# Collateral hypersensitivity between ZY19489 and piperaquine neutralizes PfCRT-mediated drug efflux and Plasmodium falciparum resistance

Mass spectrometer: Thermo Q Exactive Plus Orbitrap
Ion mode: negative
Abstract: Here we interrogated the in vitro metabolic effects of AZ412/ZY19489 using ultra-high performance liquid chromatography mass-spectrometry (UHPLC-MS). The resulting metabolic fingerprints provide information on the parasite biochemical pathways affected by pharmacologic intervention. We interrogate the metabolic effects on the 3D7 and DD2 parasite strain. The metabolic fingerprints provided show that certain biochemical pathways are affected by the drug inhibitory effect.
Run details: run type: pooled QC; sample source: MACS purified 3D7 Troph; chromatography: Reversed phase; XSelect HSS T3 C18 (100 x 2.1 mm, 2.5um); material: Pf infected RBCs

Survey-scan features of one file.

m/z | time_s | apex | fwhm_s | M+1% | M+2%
87.045 | 10 | 3.1e6 | 5 | - | -
87.045 | 13 | 3.1e6 | 3 | - | -
87.045 | 17 | 2.9e6 | 3 | - | -
141.017 | 17 | 9.4e5 | 10 | - | -
87.045 | 18 | 3.1e6 | 3 | - | -
87.045 | 22 | 3.0e6 | 6 | - | -
87.045 | 25 | 2.8e6 | 3 | - | -
87.045 | 30 | 3.1e6 | 8 | - | -
141.017 | 37 | 1.2e6 | 31 | - | -
159.103 | 38 | 1.5e6 | 116 | - | -
156.103 | 38 | 9.3e5 | 380 | - | -
141.092 | 38 | 7.5e5 | 71 | - | -
87.045 | 45 | 3.5e6 | 10 | - | -
87.045 | 52 | 2.9e6 | 4 | - | -
141.017 | 53 | 1.0e7 | 2 | - | -
87.045 | 56 | 3.0e6 | 4 | - | -
127.002 | 56 | 5.9e5 | 25 | 4 | -
141.017 | 57 | 2.4e7 | 5 | - | -
87.045 | 65 | 2.8e6 | 2 | - | -
223.020 | 70 | 7.5e6 | 18 | 7 | 1
305.024 | 70 | 6.5e6 | 13 | 9 | 1
387.027 | 70 | 3.8e6 | 11 | 11 | 2
87.045 | 70 | 3.5e6 | 22 | - | -
469.030 | 70 | 2.1e6 | 10 | 12 | -
551.033 | 70 | 1.4e6 | 9 | 15 | 3
156.991 | 70 | 1.2e6 | 20 | 5 | 9
403.001 | 70 | 1.2e6 | 11 | 12 | 6
485.004 | 70 | 8.2e5 | 11 | 12 | 7
633.037 | 70 | 7.6e5 | 8 | 16 | 4
567.008 | 70 | 6.7e5 | 9 | 17 | 6
141.017 | 71 | 3.2e7 | 7 | 5 | 1
320.998 | 71 | 1.2e6 | 14 | 10 | 8
141.017 | 76 | 1.3e7 | 4 | - | -
145.062 | 78 | 1.8e6 | 2 | 8 | 1
131.046 | 79 | 7.4e5 | 4 | 6 | -
383.162 | 80 | 7.2e5 | 4 | 14 | 5
319.095 | 80 | 7.1e5 | 4 | 10 | 4
497.173 | 80 | 6.0e5 | 4 | 16 | 8
237.092 | 80 | 3.8e7 | 3 | 9 | 4
475.191 | 81 | 4.5e6 | 6 | 16 | 7
419.172 | 83 | 6.4e6 | 7 | 15 | 4
417.156 | 83 | 4.3e6 | 8 | 15 | 5
181.072 | 85 | 7.7e6 | 7 | 7 | 1
179.057 | 85 | 3.5e6 | 7 | 7 | 1
239.078 | 85 | 2.1e6 | 8 | 9 | 1
241.093 | 85 | 7.1e5 | 7 | 9 | -
114.056 | 88 | 7.8e5 | 6 | 6 | -
87.045 | 89 | 2.9e6 | 5 | - | -
195.088 | 91 | 7.9e5 | 4 | 7 | -
141.017 | 92 | 2.0e6 | 3 | 4 | 1
116.072 | 93 | 6.1e5 | 18 | 6 | -
87.045 | 95 | 2.3e6 | 5 | - | -
242.080 | 97 | 1.9e6 | 17 | 8 | -
87.045 | 100 | 2.8e6 | 12 | - | -
140.012 | 103 | 1.1e6 | 19 | - | -
87.045 | 104 | 2.4e6 | 3 | - | -
141.017 | 117 | 1.1e6 | 11 | - | -
87.045 | 124 | 3.0e6 | 3 | - | -
141.017 | 126 | 1.0e6 | 2 | - | -
141.092 | 129 | 6.1e5 | 353 | - | -
87.045 | 129 | 2.8e6 | 14 | - | -
141.017 | 130 | 1.1e6 | 15 | - | -
141.017 | 144 | 1.0e6 | 9 | - | -
87.045 | 155 | 2.4e6 | 3 | - | -
159.103 | 157 | 1.3e6 | 58 | - | -
87.045 | 161 | 2.6e6 | 11 | - | -
87.045 | 162 | 2.3e6 | 4 | - | -
87.045 | 166 | 2.7e6 | 8 | - | -
130.088 | 173 | 1.4e6 | 26 | - | -
180.067 | 183 | 6.0e5 | 16 | 10 | -
87.045 | 186 | 2.8e6 | 5 | - | -
87.045 | 187 | 2.1e6 | 3 | - | -
87.045 | 190 | 2.8e6 | 4 | - | -
87.045 | 192 | 2.6e6 | 5 | - | -
135.032 | 195 | 7.9e5 | 14 | 5 | -
146.046 | 214 | 1.6e6 | 3 | - | -
87.045 | 216 | 2.0e6 | 8 | - | -
146.046 | 220 | 1.1e7 | 4 | - | -
146.046 | 222 | 1.9e7 | 5 | - | -
147.049 | 224 | 1.1e6 | 11 | 2 | -
146.046 | 225 | 2.0e7 | 6 | 0 | 1
315.082 | 225 | 6.0e5 | 12 | 12 | -
87.045 | 246 | 2.1e6 | 3 | - | -
132.031 | 250 | 1.4e6 | 5 | - | -
132.031 | 252 | 2.0e6 | 4 | - | -
132.031 | 256 | 2.4e6 | 8 | 4 | 1
87.045 | 277 | 2.8e6 | 15 | - | -
121.030 | 277 | 8.5e5 | 414 | - | -
141.017 | 277 | 1.1e6 | 133 | - | -
87.045 | 300 | 1.9e6 | 3 | - | -
157.124 | 304 | 8.2e5 | 426 | - | -
141.017 | 376 | 8.4e5 | 19 | - | -
141.017 | 388 | 9.0e5 | 5 | - | -
164.072 | 390 | 1.6e6 | 4 | - | -
87.045 | 393 | 1.7e6 | 4 | - | -
195.051 | 402 | 1.0e6 | 6 | 7 | 1
141.017 | 403 | 1.2e6 | 4 | - | -
141.017 | 407 | 1.2e6 | 2 | - | -
141.017 | 415 | 1.4e6 | 11 | - | -
445.054 | 420 | 1.1e6 | 7 | 11 | 2
87.045 | 430 | 1.5e6 | 4 | - | -
141.017 | 431 | 2.0e6 | 15 | 5 | 1
217.003 | 432 | 9.0e5 | 39 | 7 | 1
155.002 | 432 | 6.2e5 | 56 | - | -
96.970 | 432 | 8.2e5 | 2 | - | -
141.017 | 433 | 2.1e6 | 4 | 5 | -
96.970 | 434 | 4.9e6 | 2 | - | -
96.970 | 435 | 1.1e7 | 2 | - | -
96.970 | 437 | 2.2e7 | 2 | - | -
96.970 | 438 | 2.9e7 | 2 | - | -
96.970 | 439 | 3.4e7 | 2 | - | -
294.928 | 440 | 5.7e5 | 9 | - | -
176.936 | 441 | 8.5e6 | 9 | - | -
488.878 | 441 | 2.0e6 | 8 | 1 | 4
96.970 | 442 | 3.6e7 | 6 | 0 | 1
292.924 | 442 | 2.2e7 | 9 | - | -
194.947 | 442 | 4.0e7 | 9 | 0 | 2
390.901 | 442 | 6.4e6 | 8 | 1 | 3
586.856 | 442 | 8.3e5 | 7 | - | -
140.977 | 443 | 9.8e5 | 14 | - | -
116.929 | 443 | 9.6e5 | 13 | - | -
196.895 | 443 | 9.3e5 | 12 | - | -
87.045 | 444 | 1.5e6 | 14 | - | -
357.000 | 448 | 6.5e5 | 4 | 7 | -
259.023 | 449 | 1.5e6 | 5 | 6 | -
87.045 | 450 | 1.7e6 | 10 | - | -
153.016 | 450 | 6.1e5 | 9 | - | -
141.017 | 451 | 1.6e6 | 6 | - | -
89.024 | 452 | 9.7e5 | 10 | 3 | -
141.017 | 454 | 2.1e6 | 3 | 4 | 1
141.017 | 456 | 2.2e6 | 4 | 4 | 1
134.895 | 459 | 7.0e5 | 14 | - | -
132.947 | 459 | 6.8e5 | 13 | - | -
197.808 | 460 | 1.3e6 | 15 | - | -
146.046 | 460 | 6.4e5 | 5 | 5 | -
199.805 | 460 | 6.0e5 | 14 | - | -
200.098 | 465 | 2.1e6 | 12 | 9 | 68
87.045 | 465 | 1.2e6 | 4 | - | -
289.034 | 465 | 1.1e6 | 7 | 8 | 2
256.161 | 466 | 1.3e6 | 8 | 13 | 67
89.024 | 469 | 3.2e6 | 2 | - | -
195.811 | 470 | 1.0e6 | 14 | - | -
87.045 | 470 | 1.6e6 | 9 | - | -
89.024 | 471 | 1.8e7 | 2 | 4 | 1
89.024 | 472 | 1.7e7 | 2 | 4 | 1
187.042 | 472 | 1.7e6 | 4 | 7 | 1
135.027 | 472 | 1.3e6 | 6 | 3 | 70
115.021 | 472 | 1.0e6 | 6 | 3 | -
89.024 | 473 | 1.9e7 | 3 | 3 | 1
141.017 | 473 | 1.3e6 | 5 | - | -
201.039 | 473 | 6.0e5 | 4 | 6 | 22
89.024 | 475 | 1.0e7 | 4 | - | -
128.036 | 475 | 1.3e6 | 3 | - | -
87.045 | 476 | 2.1e6 | 6 | - | -
96.970 | 476 | 5.7e5 | 37 | - | -
171.007 | 477 | 2.1e6 | 6 | 3 | 1
141.017 | 477 | 2.0e6 | 3 | - | -
128.036 | 477 | 1.7e6 | 4 | 6 | 1
141.017 | 479 | 2.2e6 | 3 | - | -
141.017 | 482 | 2.5e6 | 2 | - | -
87.045 | 482 | 2.2e6 | 8 | - | -
141.017 | 485 | 2.7e6 | 5 | - | -
87.045 | 488 | 2.0e6 | 4 | - | -
87.045 | 491 | 1.8e6 | 4 | - | -
159.103 | 491 | 1.6e6 | 308 | - | -
87.045 | 496 | 2.2e6 | 6 | - | -
121.030 | 496 | 1.0e6 | 101 | 8 | -
159.103 | 497 | 1.7e6 | 64 | - | -
157.087 | 497 | 6.4e5 | 564 | - | -
89.024 | 498 | 1.3e6 | 10 | - | -
141.017 | 500 | 3.1e6 | 3 | - | -
155.072 | 505 | 5.5e5 | 105 | - | -
87.045 | 506 | 2.5e6 | 10 | - | -
87.045 | 515 | 2.4e6 | 11 | - | -
306.077 | 518 | 1.2e6 | 8 | 11 | 5
87.045 | 518 | 2.3e6 | 3 | - | -
89.024 | 521 | 1.0e6 | 5 | - | -
87.045 | 522 | 2.4e6 | 3 | - | -
89.024 | 527 | 9.8e5 | 8 | - | -
141.017 | 530 | 3.5e6 | 37 | - | -
87.045 | 536 | 2.5e6 | 3 | - | -
89.024 | 536 | 9.4e5 | 7 | - | -
141.017 | 537 | 3.3e6 | 3 | - | -
157.124 | 541 | 6.6e5 | 103 | - | -
89.024 | 545 | 8.7e5 | 17 | - | -
141.017 | 546 | 3.3e6 | 4 | - | -
87.045 | 555 | 2.7e6 | 5 | - | -
326.194 | 558 | 6.3e5 | 9 | 13 | -
146.966 | 558 | 5.9e5 | 8 | - | -
141.017 | 559 | 2.6e6 | 3 | - | -
159.103 | 563 | 1.3e6 | 6 | - | -
218.140 | 566 | 8.9e5 | 98 | - | -
89.024 | 566 | 7.3e5 | 8 | - | -
87.045 | 568 | 2.8e6 | 3 | - | -
141.017 | 570 | 3.4e6 | 5 | - | -
159.103 | 570 | 1.5e6 | 9 | - | -
103.040 | 570 | 7.0e5 | 97 | - | -
662.104 | 585 | 3.5e6 | 9 | 24 | 5
218.140 | 587 | 5.7e5 | 12 | - | -
141.017 | 592 | 1.4e6 | 3 | - | -
